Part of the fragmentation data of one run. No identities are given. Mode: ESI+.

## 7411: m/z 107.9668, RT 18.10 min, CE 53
peak_list <- data.frame(m_z = c(55.4478, 62.9998, 63.8451, 67.5599, 92.0026, 103.2542),
  h = c(0.45, 1.00, 0.45, 0.47, 0.80, 0.54))

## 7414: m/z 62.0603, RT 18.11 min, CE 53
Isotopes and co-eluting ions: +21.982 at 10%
peak_list <- data.frame(m_z = c(50.1170, 50.4549, 51.5059, 52.0886, 53.0841, 53.4262, 54.2972, 54.5692, 55.4132, 56.1582, 56.3230, 56.4370, 57.2761, 58.4225, 62.0605),
  h = c(0.11, 0.11, 0.10, 0.10, 0.11, 0.10, 0.10, 0.11, 0.11, 0.12, 0.11, 0.12, 0.13, 0.11, 1.00))

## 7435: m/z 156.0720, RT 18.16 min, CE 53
peak_list <- data.frame(m_z = c(58.0655, 58.9974, 60.0569, 63.0176, 68.0305, 91.0394, 109.0632, 114.0665, 115.0697),
  h = c(0.76, 0.29, 0.99, 0.86, 0.31, 0.32, 0.51, 0.54, 1.00))

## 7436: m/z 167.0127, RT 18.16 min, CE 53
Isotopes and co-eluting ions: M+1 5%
peak_list <- data.frame(m_z = c(55.7442, 60.6883, 72.1745, 73.9981, 97.4000, 114.3852, 121.0843),
  h = c(0.34, 0.39, 0.39, 0.37, 0.44, 0.45, 1.00))

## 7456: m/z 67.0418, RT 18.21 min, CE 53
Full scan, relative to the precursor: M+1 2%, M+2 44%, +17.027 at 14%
peak_list <- data.frame(m_z = c(51.8820, 62.3094),
  h = c(0.80, 1.00))

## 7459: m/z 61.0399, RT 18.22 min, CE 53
peak_list <- data.frame(m_z = c(56.5912, 61.0400),
  h = c(0.18, 1.00))

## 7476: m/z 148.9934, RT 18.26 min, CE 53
peak_list <- data.frame(m_z = c(62.3857, 63.3843, 63.5716, 83.6649, 88.6788, 103.1445),
  h = c(0.94, 0.80, 1.00, 0.92, 0.91, 0.84))

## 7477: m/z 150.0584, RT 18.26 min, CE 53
peak_list <- data.frame(m_z = c(56.0498, 61.0108, 64.0778, 87.9216, 93.0577, 104.0529, 109.9980, 133.0321),
  h = c(0.88, 1.00, 0.21, 0.23, 0.28, 0.76, 0.20, 0.55))

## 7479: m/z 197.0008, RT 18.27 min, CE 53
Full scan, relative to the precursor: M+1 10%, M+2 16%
peak_list <- data.frame(m_z = c(60.0566, 63.0177, 72.9371, 109.0638, 173.9843, 188.8124),
  h = c(1.00, 0.85, 0.70, 0.96, 0.86, 0.59))

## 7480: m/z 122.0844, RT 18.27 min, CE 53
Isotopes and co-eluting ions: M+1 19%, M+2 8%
peak_list <- data.frame(m_z = c(51.7321, 53.1185, 59.0680, 65.1740, 77.0914, 79.8610, 92.0020),
  h = c(0.15, 0.14, 0.29, 0.16, 1.00, 0.18, 0.35))

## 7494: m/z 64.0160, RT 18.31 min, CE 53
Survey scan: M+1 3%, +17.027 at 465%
peak_list <- data.frame(m_z = c(53.5177, 57.7920, 58.2576, 64.0184),
  h = c(0.78, 0.70, 0.64, 1.00))

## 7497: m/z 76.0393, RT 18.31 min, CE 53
peak_list <- data.frame(m_z = c(58.0654),
  h = c(1.00))

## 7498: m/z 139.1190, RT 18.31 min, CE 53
peak_list <- data.frame(m_z = c(59.8875, 71.9547, 77.0275, 92.1103),
  h = c(0.14, 0.13, 0.15, 1.00))

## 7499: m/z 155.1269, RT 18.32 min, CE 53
peak_list <- data.frame(m_z = c(60.0571, 86.0716, 90.0947, 92.0020, 104.0824, 114.0663, 114.0916, 137.1037, 155.1282),
  h = c(0.08, 0.05, 0.41, 0.03, 0.03, 1.00, 0.03, 0.10, 0.02))

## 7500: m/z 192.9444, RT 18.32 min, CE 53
peak_list <- data.frame(m_z = c(82.0186, 89.9066, 92.0038, 109.0682, 152.0658),
  h = c(0.39, 0.39, 1.00, 0.41, 0.59))

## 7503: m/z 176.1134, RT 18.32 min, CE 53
peak_list <- data.frame(m_z = c(56.6906, 72.7346, 81.7951, 92.0034, 111.0811, 112.5845, 118.6135, 122.6026, 129.1046),
  h = c(0.16, 0.18, 0.17, 0.26, 0.42, 0.18, 0.20, 0.19, 1.00))

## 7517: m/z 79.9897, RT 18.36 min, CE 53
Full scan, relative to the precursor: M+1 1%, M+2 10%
peak_list <- data.frame(m_z = c(61.2927, 66.1858),
  h = c(1.00, 0.99))

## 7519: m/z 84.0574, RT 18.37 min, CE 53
peak_list <- data.frame(m_z = c(56.0497, 61.0261, 65.9930),
  h = c(1.00, 0.58, 0.52))

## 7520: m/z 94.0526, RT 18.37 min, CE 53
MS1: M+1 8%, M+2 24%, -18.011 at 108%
peak_list <- data.frame(m_z = c(54.7673, 55.8154, 70.3550, 70.3594),
  h = c(0.94, 0.83, 1.00, 0.95))

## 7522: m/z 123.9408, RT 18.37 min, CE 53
peak_list <- data.frame(m_z = c(52.9165, 59.0678, 74.9623, 77.0913, 80.0499),
  h = c(0.11, 0.30, 0.15, 1.00, 0.15))

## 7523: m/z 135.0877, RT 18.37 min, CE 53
peak_list <- data.frame(m_z = c(56.9964, 59.0680, 74.9392, 88.0789, 118.9129, 135.0890),
  h = c(0.15, 0.59, 0.16, 1.00, 0.22, 0.27))

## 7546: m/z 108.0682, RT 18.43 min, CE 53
peak_list <- data.frame(m_z = c(63.0000, 75.5169, 75.6958),
  h = c(1.00, 0.41, 0.48))

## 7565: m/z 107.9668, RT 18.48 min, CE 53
peak_list <- data.frame(m_z = c(54.5814, 57.3963, 57.5637, 62.9998),
  h = c(0.50, 0.51, 0.64, 1.00))

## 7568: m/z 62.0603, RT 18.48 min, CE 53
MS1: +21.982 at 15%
peak_list <- data.frame(m_z = c(55.2387, 62.0603),
  h = c(0.12, 1.00))

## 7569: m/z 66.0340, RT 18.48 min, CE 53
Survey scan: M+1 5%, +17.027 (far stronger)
peak_list <- data.frame(m_z = c(53.6688, 54.4023, 61.4459, 66.0341),
  h = c(0.04, 0.04, 0.04, 1.00))

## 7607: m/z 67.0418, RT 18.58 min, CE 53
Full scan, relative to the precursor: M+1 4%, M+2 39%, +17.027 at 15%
peak_list <- data.frame(m_z = c(51.5459, 55.2624, 60.5602, 63.3326),
  h = c(0.89, 0.98, 0.95, 1.00))

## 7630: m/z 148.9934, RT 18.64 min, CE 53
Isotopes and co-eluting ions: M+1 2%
peak_list <- data.frame(m_z = c(56.0817, 68.9761, 92.0016, 107.9666),
  h = c(0.56, 0.57, 1.00, 0.75))

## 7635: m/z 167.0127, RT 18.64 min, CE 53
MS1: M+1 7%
peak_list <- data.frame(m_z = c(54.7802, 66.8038, 72.1599, 82.5178, 92.0018, 94.1234, 121.0838, 142.5236),
  h = c(0.61, 0.61, 0.52, 0.59, 0.81, 0.57, 1.00, 0.61))

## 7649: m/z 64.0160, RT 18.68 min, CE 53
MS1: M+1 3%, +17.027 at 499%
peak_list <- data.frame(m_z = c(53.2928, 53.5926, 53.8604, 53.9214, 54.8695, 55.5080, 56.2244, 57.1906, 57.4329, 57.9540, 58.0266, 58.8408, 58.9064, 60.4217, 61.3755, 62.0419, 62.2844, 64.0186),
  h = c(0.28, 0.27, 0.29, 0.36, 0.31, 0.34, 0.29, 0.27, 0.29, 0.27, 0.28, 0.29, 0.28, 0.26, 0.34, 0.31, 0.34, 1.00))

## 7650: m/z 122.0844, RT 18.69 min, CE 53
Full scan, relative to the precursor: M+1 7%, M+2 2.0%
peak_list <- data.frame(m_z = c(75.0757, 105.0700, 122.0846),
  h = c(1.00, 0.08, 0.13))

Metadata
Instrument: Thermo Q Exactive Orbitrap
Run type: blank
Title: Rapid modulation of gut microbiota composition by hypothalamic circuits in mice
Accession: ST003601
